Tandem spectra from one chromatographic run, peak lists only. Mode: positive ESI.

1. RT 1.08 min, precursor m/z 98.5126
53.9380	9%
55.9370	53%
74.9314	11%
87.0047	32%
90.9467	100%
94.0115	27%
96.0089	16%
96.9934	28%
97.0106	13%

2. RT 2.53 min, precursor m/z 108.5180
53.9389	6%
55.9357	4%
63.9496	15%
67.0554	7%
72.9363	20%
80.0487	14%
86.9595	4%
87.0039	100%
90.9478	33%
94.0613	7%
96.0090	49%
97.0097	20%
97.9377	13%
99.9477	17%
100.9380	4%
101.9480	6%
103.0149	5%
105.0145	4%

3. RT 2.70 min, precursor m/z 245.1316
70.0633	16%
98.0624	23%
98.0785	13%
103.0571	18%
120.0798	100%
135.9888	9%
137.0703	9%
145.1073	23%
146.0367	11%
147.9885	8%
154.0723	62%
172.1170	11%
184.8892	8%
191.9938	8%
192.9883	8%
193.0870	10%
195.0307	19%
201.9437	18%
203.9465	12%
204.9086	17%
217.1331	13%
220.9925	11%

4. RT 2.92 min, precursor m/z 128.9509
55.0225	9%
55.9345	98%
56.0506	8%
68.9548	22%
69.0689	8%
78.9966	15%
82.0673	11%
84.0801	10%
85.9625	8%
88.0796	11%
88.9529	7%
90.9494	13%
92.0480	7%
97.0084	100%
108.9585	30%
113.1114	12%
116.9652	10%
120.0298	16%
123.9431	16%
125.9605	14%
126.9576	7%
127.0618	16%

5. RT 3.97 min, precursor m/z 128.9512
55.9348	18%
60.9854	7%
71.9287	16%
72.0763	10%
78.9903	9%
78.9975	7%
82.0626	22%
82.9402	6%
83.0652	17%
84.0796	10%
84.9575	11%
88.0748	22%
97.0069	100%
105.9355	18%
107.0035	7%
108.9611	13%
110.0637	6%
123.0225	8%
123.9470	8%
124.9459	6%
125.0152	6%
128.9507	6%

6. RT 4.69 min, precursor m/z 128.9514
55.0526	8%
55.9339	10%
60.9572	15%
71.9305	19%
78.9964	13%
79.0044	10%
82.0640	18%
87.0901	11%
88.0745	32%
90.9537	15%
97.0078	100%
108.9619	18%
111.0452	11%
113.0256	9%
117.9401	8%
117.9684	8%
120.0221	10%
123.9466	32%
124.0159	10%
125.9614	13%
126.9690	8%
128.9533	13%

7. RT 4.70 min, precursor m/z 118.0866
55.0460	11%
58.0674	64%
59.0735	18%
72.0817	19%
73.0829	16%
74.9316	9%
78.9817	10%
85.0082	15%
85.9451	6%
91.0515	7%
94.0157	7%
95.0159	14%
96.9966	37%
97.0047	29%
104.0611	5%
108.9571	14%
110.1366	9%
112.9525	15%
112.9849	8%
114.9576	7%
115.0073	27%
118.0855	100%

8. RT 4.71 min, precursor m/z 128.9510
53.9389	6%
55.9343	45%
56.9336	6%
71.9318	14%
72.9357	4%
78.9968	5%
80.9428	8%
81.0681	5%
82.0640	19%
84.0816	20%
88.0767	25%
97.0068	100%
104.9993	7%
110.0627	9%
113.1045	5%
113.1264	27%
116.9653	6%
120.0250	7%
123.0116	7%
123.9444	10%
126.9276	7%
127.0639	15%

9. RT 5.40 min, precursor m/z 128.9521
54.0364	16%
55.0538	10%
55.9337	37%
82.0662	23%
84.0514	6%
85.9634	6%
88.0746	27%
97.0073	100%
99.0487	7%
100.0744	10%
101.0779	7%
106.9953	7%
108.9613	18%
116.9644	20%
118.9349	8%
119.9484	8%
120.0236	9%
123.0059	11%
123.9459	13%
124.0053	16%
125.0026	8%
126.9578	9%

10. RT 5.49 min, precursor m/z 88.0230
57.9351	19%
71.9282	38%
72.9368	100%
86.0594	20%

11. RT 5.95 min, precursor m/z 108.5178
55.9339	7%
56.9656	16%
72.9367	47%
81.9379	18%
85.0005	16%
86.0077	7%
87.0042	100%
88.9527	11%
89.9625	8%
90.9472	55%
92.0488	8%
93.0158	9%
95.9894	7%
96.0095	81%
97.0089	42%
97.0273	9%
99.9470	14%
104.9655	17%
105.0059	16%
106.0161	9%

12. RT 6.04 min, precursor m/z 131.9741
45.0117	13%
45.0291	5%
72.0831	8%
78.9975	5%
84.0813	11%
85.0299	4%
86.0951	32%
87.0889	9%
87.0986	5%
88.0745	21%
90.9012	15%
92.8971	6%
97.0068	100%
99.0021	9%
108.9560	12%
118.9411	9%
120.0267	5%
121.0218	5%
122.0201	11%
125.9598	16%
126.9237	22%
131.9750	6%

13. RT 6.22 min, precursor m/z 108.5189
55.0312	5%
55.9333	12%
56.9643	5%
72.9363	41%
79.9432	5%
84.9582	5%
86.0043	6%
87.0040	100%
90.9480	38%
95.0157	14%
96.0094	45%
97.0072	18%
99.9482	23%
100.9441	7%
103.9970	5%
105.9357	6%
106.0156	7%
106.9611	5%

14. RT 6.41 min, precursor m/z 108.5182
55.9334	7%
67.9044	5%
72.9361	14%
77.9962	14%
81.9381	6%
86.9758	4%
87.0035	100%
88.9075	5%
90.9480	14%
93.9585	4%
95.0099	13%
96.0034	9%
97.0057	6%
97.0108	7%
98.9609	5%
99.9485	7%
100.0122	17%

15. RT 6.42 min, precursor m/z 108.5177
53.9386	8%
55.9307	15%
55.9370	32%
56.9642	13%
57.9328	12%
72.9361	28%
79.0516	23%
81.9372	20%
86.0083	22%
87.0039	100%
89.9538	12%
90.9466	65%
93.0516	9%
95.0176	8%
96.0094	69%
97.0102	23%
97.9937	14%
98.0140	8%
99.9485	56%
100.9537	8%
106.0337	8%
106.9602	8%

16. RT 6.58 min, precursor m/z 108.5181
53.9385	7%
57.9333	44%
72.9372	49%
81.9383	31%
86.9536	8%
87.0048	100%
90.9463	42%
92.9486	6%
96.0101	28%
97.0115	28%
99.0142	25%
99.8871	7%
99.9487	25%
100.1040	7%
101.9466	17%
102.9552	8%
105.0126	11%
105.9901	6%
106.0140	16%
106.9628	6%

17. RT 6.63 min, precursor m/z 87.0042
55.9340	74%
56.9666	54%
72.9371	20%
87.0050	100%

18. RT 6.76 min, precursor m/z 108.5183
55.9294	5%
55.9341	22%
72.9371	23%
75.9973	7%
81.9379	22%
86.0048	5%
87.0037	100%
87.0606	6%
88.0081	19%
88.9515	7%
89.9523	6%
90.9481	27%
91.0595	18%
92.9859	13%
95.0118	23%
96.0096	58%
97.0072	12%
99.9484	19%

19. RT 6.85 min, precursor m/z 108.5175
55.9334	30%
56.9648	5%
62.9300	8%
68.9918	5%
72.9365	39%
86.0063	16%
87.0044	100%
88.0234	5%
89.9511	11%
90.9480	35%
90.9574	17%
94.0136	18%
96.0087	74%
97.0098	23%
97.9341	4%
99.9484	9%
102.9536	9%
106.0162	11%
106.9645	11%

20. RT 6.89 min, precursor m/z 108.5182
60.8989	5%
72.9376	19%
84.0152	12%
86.0062	12%
87.0038	100%
87.9711	4%
88.0042	6%
90.9464	16%
94.0849	10%
96.0095	31%
97.0102	21%
97.9931	6%
99.9497	16%
105.9408	9%
106.0169	5%
106.9609	15%

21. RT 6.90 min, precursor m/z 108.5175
55.0167	7%
55.9336	17%
57.9330	8%
68.9524	8%
72.9371	31%
86.0069	6%
87.0045	100%
88.0061	10%
90.9481	26%
94.0198	15%
95.0103	10%
96.0101	38%
97.0085	36%
99.0152	6%
99.9479	8%
106.0149	14%
106.9650	10%

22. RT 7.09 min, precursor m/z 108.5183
55.9339	14%
72.9364	20%
74.9973	7%
82.0512	10%
84.9995	7%
86.0063	11%
87.0048	100%
90.9487	19%
95.0115	12%
96.0087	36%
97.0088	17%
97.0373	16%
99.9492	7%
106.0156	25%
106.9532	6%
106.9620	7%

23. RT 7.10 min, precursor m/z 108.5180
55.9335	12%
70.0383	5%
72.9355	8%
81.9385	8%
86.0069	13%
87.0044	100%
87.0392	10%
87.0653	7%
90.9468	28%
95.9932	17%
96.0084	41%
97.0104	37%
99.0158	10%
99.9472	18%
102.9562	8%
106.0163	17%
106.9625	16%

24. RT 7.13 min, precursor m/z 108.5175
55.9329	17%
72.9360	23%
74.9967	8%
81.0342	10%
81.9360	7%
81.9624	6%
84.9458	7%
85.9460	6%
87.0038	100%
88.0263	9%
90.9494	61%
96.0097	30%
97.0100	19%
99.9489	10%
106.0156	13%

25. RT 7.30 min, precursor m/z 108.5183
57.9350	5%
72.9363	29%
87.0046	100%
90.9478	31%
93.0199	5%
96.0098	52%
96.0274	7%
97.0106	8%
99.9494	6%
103.9923	6%
106.0161	7%
106.9679	17%

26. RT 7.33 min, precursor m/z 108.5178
53.9648	8%
54.0416	10%
55.9344	23%
57.9363	3%
72.9371	7%
76.0171	4%
78.0001	8%
81.9355	3%
84.9433	4%
87.0040	100%
90.9483	45%
93.0547	4%
96.0096	32%
97.0084	12%
97.0153	20%
97.9565	10%
98.9484	8%
99.9484	20%
102.9584	9%
105.0044	8%
106.0120	6%
106.9657	11%

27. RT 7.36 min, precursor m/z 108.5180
53.0375	21%
53.9374	6%
55.9359	8%
56.9641	15%
68.9538	16%
68.9939	7%
72.9375	18%
78.0014	9%
83.0582	6%
86.0064	8%
87.0040	100%
88.9527	10%
90.9468	50%
95.0136	13%
96.0092	56%
97.0099	31%
99.9499	23%
106.0148	32%
106.9500	16%
106.9631	8%

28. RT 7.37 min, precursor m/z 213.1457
69.0711	11%
70.0655	8%
85.0416	7%
85.0631	10%
90.9034	8%
91.9024	9%
97.1070	8%
106.1149	11%
109.9155	8%
113.0527	16%
125.0757	11%
127.9696	11%
140.9837	6%
152.0243	9%
154.0728	7%
166.9548	9%
167.9543	8%
169.0898	9%
169.9990	14%
172.9193	9%
187.1224	7%
213.1467	100%

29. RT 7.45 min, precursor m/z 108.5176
55.9311	7%
57.9336	12%
72.9364	15%
86.0069	5%
87.0039	100%
89.9418	4%
89.9515	5%
90.9026	5%
90.9482	30%
92.9525	4%
94.0435	8%
95.9957	4%
96.0091	11%
96.8806	4%
97.0107	14%
97.9892	4%
99.9491	12%
101.0185	4%
101.9446	4%
106.0151	16%
106.0347	16%
106.9635	6%

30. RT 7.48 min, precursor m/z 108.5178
55.9344	8%
72.9381	9%
74.9986	9%
77.9973	7%
79.0505	6%
81.9372	5%
86.0066	4%
87.0040	100%
90.9480	24%
93.9570	12%
96.0093	53%
96.1237	5%
97.0030	4%
97.0091	20%
97.1348	7%
99.9480	9%
106.0144	7%
106.0392	7%
106.9611	5%

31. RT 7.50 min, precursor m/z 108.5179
55.9332	10%
56.9641	10%
81.9388	10%
84.9452	4%
86.0052	11%
86.9761	11%
87.0048	100%
87.0441	6%
87.0803	5%
88.0066	15%
88.9537	11%
89.9404	5%
90.9478	23%
94.0087	5%
96.0096	31%
97.0103	20%
97.0280	6%
97.9538	6%
99.9452	13%
105.0166	18%
106.0175	13%
106.9635	9%

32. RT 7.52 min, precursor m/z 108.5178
55.9336	17%
56.0014	6%
57.9347	10%
68.9536	12%
72.9387	27%
81.9366	22%
87.0047	100%
88.9535	8%
90.9499	20%
93.0348	5%
94.0415	9%
96.0094	37%
97.0091	24%
99.9450	7%
105.9601	6%
106.0143	10%

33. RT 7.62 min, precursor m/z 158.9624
72.9371	32%
78.9950	25%
84.9610	15%
85.0632	12%
89.9393	12%
90.9483	31%
91.0528	14%
97.0076	100%
100.9722	24%
106.9783	12%
106.9904	24%
107.9502	14%
108.9581	75%
125.0049	54%
125.9598	70%
126.9675	24%
130.0643	24%
131.1176	31%
148.0304	34%
149.9842	17%
153.9512	17%
153.9772	13%

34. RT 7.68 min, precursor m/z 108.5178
53.0384	5%
55.9321	11%
56.9640	10%
57.9356	17%
65.9395	5%
72.9361	15%
78.0009	7%
86.8820	5%
87.0036	100%
88.0263	5%
89.9515	8%
90.9474	30%
93.9561	13%
94.0135	10%
94.0411	8%
95.0107	5%
96.0095	24%
97.0095	20%
99.9475	15%
105.9572	6%
106.0005	10%
106.0146	10%

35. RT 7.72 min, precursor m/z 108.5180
55.9347	22%
56.9646	11%
57.9347	7%
72.9386	21%
81.9366	14%
87.0052	100%
90.9482	40%
95.0124	8%
96.0090	73%
97.0103	53%
99.9479	28%
102.9570	21%
105.0152	14%
106.0151	13%
106.9631	13%

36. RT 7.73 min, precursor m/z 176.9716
76.9289	18%
91.0539	100%
92.9000	20%
95.0205	67%
105.0412	19%
109.1037	31%
112.9108	39%
116.0065	22%
116.0556	24%
117.0711	15%
119.0561	23%
120.9558	19%
131.9558	20%
132.9573	14%
134.0132	18%
135.9742	17%
137.0294	18%
149.0197	18%
158.0033	24%
161.0479	16%
166.0273	19%
168.9840	24%

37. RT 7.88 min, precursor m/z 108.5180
55.9365	6%
56.9619	3%
60.0414	4%
67.9365	9%
70.0382	4%
72.9366	22%
87.0042	100%
89.9393	3%
89.9502	3%
90.9500	19%
91.0545	3%
93.0583	3%
93.9550	3%
96.0011	9%
96.0109	39%
97.0044	4%
97.0126	12%
99.0124	3%
99.9465	13%
99.9540	5%
106.0131	8%
106.9709	3%

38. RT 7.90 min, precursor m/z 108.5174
55.9345	6%
56.9652	8%
72.9379	7%
81.9376	5%
86.0094	12%
87.0040	100%
90.9320	6%
90.9481	15%
96.0088	35%
97.0107	21%
97.9904	7%
99.9472	4%
105.9361	4%
106.0144	20%
106.9640	16%

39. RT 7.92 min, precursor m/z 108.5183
55.9345	7%
68.9492	9%
72.9377	17%
74.9386	9%
82.0567	6%
86.0052	8%
87.0038	100%
87.9699	7%
88.0061	6%
89.9398	8%
90.9474	17%
96.0098	38%
97.0105	33%
99.9459	12%
99.9541	11%
105.0152	6%
106.0147	19%
106.0341	5%
106.9625	14%

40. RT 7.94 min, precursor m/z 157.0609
55.9343	40%
56.9331	14%
62.9828	17%
83.9289	24%
86.0989	17%
90.9489	24%
91.0522	53%
97.0079	100%
108.9588	74%
110.9674	45%
114.0578	23%
125.0018	38%
125.9659	43%
126.9661	18%
127.9255	19%
130.0627	16%
131.1136	27%
131.9741	17%
146.9593	46%
147.9726	22%
148.9626	25%
152.0243	50%

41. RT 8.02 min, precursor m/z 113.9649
56.9353	8%
59.9273	10%
60.0640	9%
72.9378	26%
80.9431	10%
84.0809	6%
89.0047	6%
90.9495	29%
92.0004	8%
97.0310	19%
98.0090	13%
99.0027	7%
100.0074	25%
103.8891	7%
106.9490	6%
106.9832	7%
107.0133	7%
108.9600	100%
110.9576	10%

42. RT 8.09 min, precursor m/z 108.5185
55.9339	14%
56.9666	6%
72.9362	11%
75.8723	10%
86.0066	6%
87.0034	100%
87.8931	5%
90.9470	20%
90.9890	9%
91.0042	5%
93.9605	13%
94.0125	7%
95.0103	6%
96.0093	27%
97.0103	24%
99.9470	18%
100.0242	6%
102.9562	6%
103.1402	8%
104.0217	12%
106.0141	12%
106.9632	18%

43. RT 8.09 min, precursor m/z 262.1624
79.0217	14%
84.9600	8%
91.0552	53%
95.0162	13%
117.0709	42%
118.0685	10%
129.0727	18%
162.0081	12%
170.0784	9%
175.0564	13%
178.0649	13%
179.0990	8%
180.0179	11%
189.8435	9%
203.0323	8%
203.1262	100%
204.1275	29%
205.1360	9%
219.0947	8%
219.1342	9%
221.1367	10%
239.1459	14%

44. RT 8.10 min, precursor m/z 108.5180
55.9335	13%
57.9339	6%
72.9359	9%
81.9368	4%
86.0073	4%
87.0038	100%
88.0073	4%
90.9054	4%
90.9485	16%
92.9054	3%
96.0096	23%
97.0095	34%
99.9486	18%
106.0144	10%
106.9625	4%

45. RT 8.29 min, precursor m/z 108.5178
45.0330	6%
57.9338	10%
71.9296	8%
72.9356	18%
83.0584	5%
86.0052	7%
86.8943	7%
87.0041	100%
87.0582	7%
87.9873	4%
88.0063	12%
88.0229	5%
90.9474	21%
93.9542	6%
96.0090	46%
97.0099	24%
99.9470	5%
106.0149	9%
106.0206	10%

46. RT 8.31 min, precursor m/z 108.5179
53.9380	9%
55.9349	14%
68.9929	7%
72.9369	23%
79.0544	9%
85.0049	9%
86.8974	4%
87.0042	100%
87.0385	4%
88.0051	7%
90.9466	28%
94.0140	4%
95.0137	11%
96.0092	51%
96.0253	9%
97.0103	34%
97.0282	5%
99.9471	25%
102.9566	6%
106.0178	25%

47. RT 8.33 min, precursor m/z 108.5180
55.9337	9%
65.0400	7%
72.9377	27%
77.0382	10%
77.0478	6%
81.9372	13%
87.0048	100%
90.9474	22%
96.0114	28%
97.0105	60%
99.9463	11%
100.0175	7%
102.9560	13%
106.0145	12%
106.9652	16%

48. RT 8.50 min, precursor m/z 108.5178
55.9355	5%
56.9656	9%
57.9344	9%
72.9365	7%
74.9372	4%
85.9385	3%
87.0039	100%
87.0320	3%
90.9338	3%
90.9475	12%
92.9479	6%
92.9868	5%
93.0584	7%
96.0096	27%
97.0097	34%
99.9481	31%
102.9565	10%
106.0149	18%
106.9630	8%

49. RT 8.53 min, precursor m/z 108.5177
56.9641	9%
72.9367	8%
86.0072	6%
87.0036	100%
90.9487	23%
91.0578	9%
96.0090	29%
97.0092	27%
98.9642	14%
99.9480	34%
106.9786	13%

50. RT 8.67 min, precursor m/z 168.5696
56.9647	14%
78.9974	52%
84.9599	57%
91.0528	57%
95.0116	21%
97.0078	47%
102.9708	17%
115.0162	19%
115.0534	52%
116.9155	20%
120.0193	20%
120.9835	87%
123.0164	17%
129.1674	24%
136.0447	84%
138.9913	100%
139.0023	43%
143.0418	38%
148.0207	39%
162.0037	17%
164.0396	28%
164.0466	26%

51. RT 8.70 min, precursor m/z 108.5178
55.9339	21%
56.9637	7%
57.9372	8%
72.9375	9%
81.9374	5%
86.0068	6%
87.0040	100%
89.9604	4%
90.9462	38%
92.0498	4%
92.9500	4%
94.0119	8%
96.0090	35%
97.0092	49%
99.9463	10%
104.0187	9%
106.0138	42%
106.9642	5%

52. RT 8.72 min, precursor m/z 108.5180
55.9343	5%
71.9305	9%
72.9363	11%
81.9382	5%
82.9198	8%
86.0059	5%
87.0046	100%
87.0833	8%
90.9474	18%
91.9494	8%
94.0143	9%
96.0008	6%
96.0095	35%
97.0103	25%
99.9476	22%
99.9527	10%
106.0180	22%

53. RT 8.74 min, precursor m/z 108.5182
55.9358	14%
57.9345	22%
72.9383	22%
74.9383	9%
87.0041	87%
88.0022	19%
88.9517	16%
90.9475	39%
94.0141	7%
96.0097	100%
97.0126	40%
99.9470	29%
100.9544	14%
105.0451	9%
106.9617	20%

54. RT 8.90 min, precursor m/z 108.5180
54.9396	6%
55.0414	4%
55.9342	4%
57.9335	6%
67.9315	5%
86.0067	5%
87.0045	100%
90.9483	30%
91.0550	6%
93.9584	8%
96.0098	29%
97.0112	30%
97.0268	8%
99.9480	11%
106.0149	24%
106.9633	6%

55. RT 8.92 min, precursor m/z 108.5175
53.9371	8%
55.9342	15%
57.9360	6%
72.0801	11%
72.9409	12%
83.0355	8%
87.0043	100%
88.0046	14%
90.9498	26%
93.9556	8%
95.9618	6%
96.0091	76%
97.0101	36%
97.0322	8%
99.9461	18%
106.0163	19%

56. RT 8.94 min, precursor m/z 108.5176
55.9338	17%
57.9346	11%
72.9372	29%
78.0000	4%
86.0094	17%
87.0038	100%
87.8763	8%
90.9476	42%
96.0108	39%
97.0083	22%
97.0840	9%
97.9523	8%
98.0180	4%
99.9482	20%
106.0150	21%
106.9643	5%

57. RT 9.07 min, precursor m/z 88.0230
53.0380	100%
55.9333	85%
57.9349	91%
72.9372	29%
77.9993	38%
84.0026	65%
85.0806	26%

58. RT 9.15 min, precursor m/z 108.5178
55.9343	14%
57.9345	47%
69.9331	14%
72.9383	14%
77.9997	15%
83.9406	16%
87.0041	100%
88.0035	10%
90.9476	47%
95.0107	10%
96.0098	72%
96.9964	12%
97.0096	63%
97.0305	10%
97.9954	28%
99.9473	24%
101.9471	12%
102.9608	9%
106.0147	60%
106.9542	18%
106.9672	18%

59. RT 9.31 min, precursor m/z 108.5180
57.9356	6%
65.0388	6%
72.9372	6%
79.0561	7%
86.0070	7%
87.0041	100%
88.8708	7%
88.9526	5%
90.9466	26%
93.9561	5%
96.0097	33%
97.0099	69%
99.9466	11%
104.0219	5%
104.0793	6%
105.0136	8%
106.0146	38%
106.9478	7%

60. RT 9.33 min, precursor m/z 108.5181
56.9637	18%
57.9351	10%
72.9380	19%
74.9961	5%
86.0040	8%
87.0045	100%
88.0034	12%
90.9474	29%
91.9201	5%
92.9508	6%
96.0094	57%
97.0101	70%
97.9542	5%
99.9490	7%
101.9504	7%
104.0200	7%
106.0150	23%
106.9658	5%

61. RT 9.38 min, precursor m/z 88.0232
55.9343	33%
57.9351	100%
72.9371	17%
74.9981	28%
84.0017	30%

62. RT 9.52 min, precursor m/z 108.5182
55.9337	12%
56.9640	19%
57.9343	16%
71.9367	11%
72.9371	10%
86.0070	10%
87.0040	100%
88.0059	34%
88.9570	16%
90.9475	35%
93.9460	18%
95.0087	18%
96.0102	56%
97.0097	93%
97.0285	19%
98.0126	11%
99.9490	15%
102.9580	15%
102.9622	16%
105.0132	10%
106.0159	47%
106.9636	22%

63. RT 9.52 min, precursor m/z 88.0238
55.9363	23%
57.9350	69%
68.0103	100%
72.9365	83%
73.0712	19%
81.9434	58%

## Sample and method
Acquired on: UHPLC-ESI-MS qTof
Sample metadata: run type: blank
Project: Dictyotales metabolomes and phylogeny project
